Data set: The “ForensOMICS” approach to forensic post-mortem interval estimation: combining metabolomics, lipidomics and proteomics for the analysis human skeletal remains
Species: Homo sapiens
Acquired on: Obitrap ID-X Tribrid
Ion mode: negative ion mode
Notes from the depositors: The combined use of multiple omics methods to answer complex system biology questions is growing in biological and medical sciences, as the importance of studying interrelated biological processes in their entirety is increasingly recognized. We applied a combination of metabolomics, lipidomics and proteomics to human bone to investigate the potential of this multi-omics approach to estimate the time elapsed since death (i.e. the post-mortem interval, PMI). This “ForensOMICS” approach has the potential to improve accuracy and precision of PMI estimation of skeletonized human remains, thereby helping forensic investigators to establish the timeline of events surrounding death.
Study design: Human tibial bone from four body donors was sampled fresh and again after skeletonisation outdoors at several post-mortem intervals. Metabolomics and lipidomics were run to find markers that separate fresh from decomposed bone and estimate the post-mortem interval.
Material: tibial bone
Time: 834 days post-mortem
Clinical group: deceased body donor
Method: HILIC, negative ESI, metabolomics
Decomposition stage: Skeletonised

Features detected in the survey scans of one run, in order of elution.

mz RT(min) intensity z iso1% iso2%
377.271 1.48 8.5e6 1 25 2
492.360 1.48 5.6e5 1 21 6
658.397 1.48 3.5e5 1 45 20
544.311 1.48 2.9e5 1 35 11
368.081 1.48 2.6e5 - - -
405.266 1.48 2.4e5 1 25 -
616.350 1.48 2.2e5 1 47 17
416.282 1.48 2.0e5 - - -
403.286 1.49 2.4e5 1 23 -
394.261 1.52 8.8e5 1 21 3
684.337 1.55 2.3e5 - - -
559.344 1.56 8.9e5 1 35 10
412.121 1.56 5.5e5 1 26 -
369.239 1.56 1.8e5 1 27 -
726.383 1.57 2.8e5 1 51 -
445.258 1.59 4.3e6 1 25 3
489.284 1.59 4.8e5 1 35 -
517.298 1.59 3.9e5 1 43 -
612.298 1.59 2.3e5 - - -
525.302 1.62 2.0e5 - - -
421.297 1.63 3.2e5 1 29 -
593.255 1.64 3.0e5 1 37 -
387.112 1.64 2.5e5 - - -
710.312 1.64 1.8e5 - - -
362.968 1.65 3.3e6 1 7 -
394.974 1.65 6.5e5 - - -
745.238 1.65 4.7e5 1 30 -
695.242 1.65 4.3e5 1 22 -
536.234 1.65 3.4e5 1 31 -
412.182 1.65 2.9e5 - - -
518.223 1.65 2.8e5 - - -
441.158 1.65 2.8e5 - - -
490.228 1.65 1.8e5 - - -
527.282 1.65 1.8e5 - - -
667.305 1.65 1.7e5 - - -
483.219 1.65 1.7e5 - - -
412.964 1.66 5.7e6 1 9 -
368.975 1.66 2.2e6 1 9 -
396.187 1.66 3.3e5 1 25 -
609.384 1.66 2.9e5 1 38 -
467.224 1.66 2.8e5 1 26 -
414.197 1.66 2.5e5 - - -
497.235 1.66 2.3e5 - - -
582.287 1.66 2.3e5 - - -
426.197 1.66 2.1e5 - - -
598.015 1.66 2.1e5 - - -
499.250 1.66 1.9e5 - - -
493.239 1.66 1.7e5 - - -
373.171 1.67 3.9e5 - - -
353.065 1.67 3.9e5 1 22 -
623.400 1.67 3.7e5 1 36 -
370.171 1.67 2.9e5 - - -
444.970 1.67 2.5e5 - - -
440.213 1.67 2.4e5 - - -
525.265 1.67 2.4e5 1 50 -
355.160 1.67 2.3e5 - - -
511.250 1.67 2.3e5 - - -
481.240 1.67 2.2e5 - - -
382.171 1.67 2.1e5 - - -
368.192 1.67 2.0e5 - - -
384.187 1.67 1.8e5 - - -
513.266 1.67 1.8e5 - - -
610.318 1.67 1.7e5 1 51 -
456.208 1.67 1.7e5 - - -
462.961 1.68 1.1e6 1 11 -
637.415 1.68 3.2e5 1 47 -
398.202 1.68 3.1e5 - - -
418.971 1.68 2.6e5 - - -
469.240 1.68 2.1e5 1 35 -
438.197 1.68 1.8e5 - - -
495.255 1.68 1.7e5 1 32 -
654.106 1.69 2.2e5 - - -
357.176 1.69 1.7e5 - - -
410.202 1.70 2.8e5 - - -
424.218 1.70 2.5e5 - - -
428.213 1.70 2.0e5 - - -
454.228 1.70 1.9e5 - - -
651.431 1.71 4.2e5 1 34 -
534.982 1.71 3.5e5 - - -
456.244 1.71 2.0e5 - - -
412.218 1.71 1.9e5 - - -
353.181 1.71 1.8e5 - - -
512.958 1.72 3.5e5 - - -
476.977 1.72 3.0e5 - - -
666.057 1.73 3.3e6 1 50 16
665.446 1.73 2.5e5 1 48 -
442.229 1.73 2.2e5 - - -
497.271 1.73 2.2e5 - - -
371.191 1.73 2.0e5 - - -
664.062 1.73 1.8e5 - - -
355.197 1.74 2.2e5 - - -
679.462 1.74 2.0e5 - - -
369.176 1.74 1.8e5 - - -
523.252 1.77 1.9e5 1 26 -
421.278 1.78 3.8e5 1 28 -
520.908 1.81 3.4e5 - - -
353.198 1.81 1.8e5 - - -
533.200 1.81 1.8e5 - - -
592.275 1.82 5.5e5 1 35 -
421.224 1.82 4.2e5 1 27 15
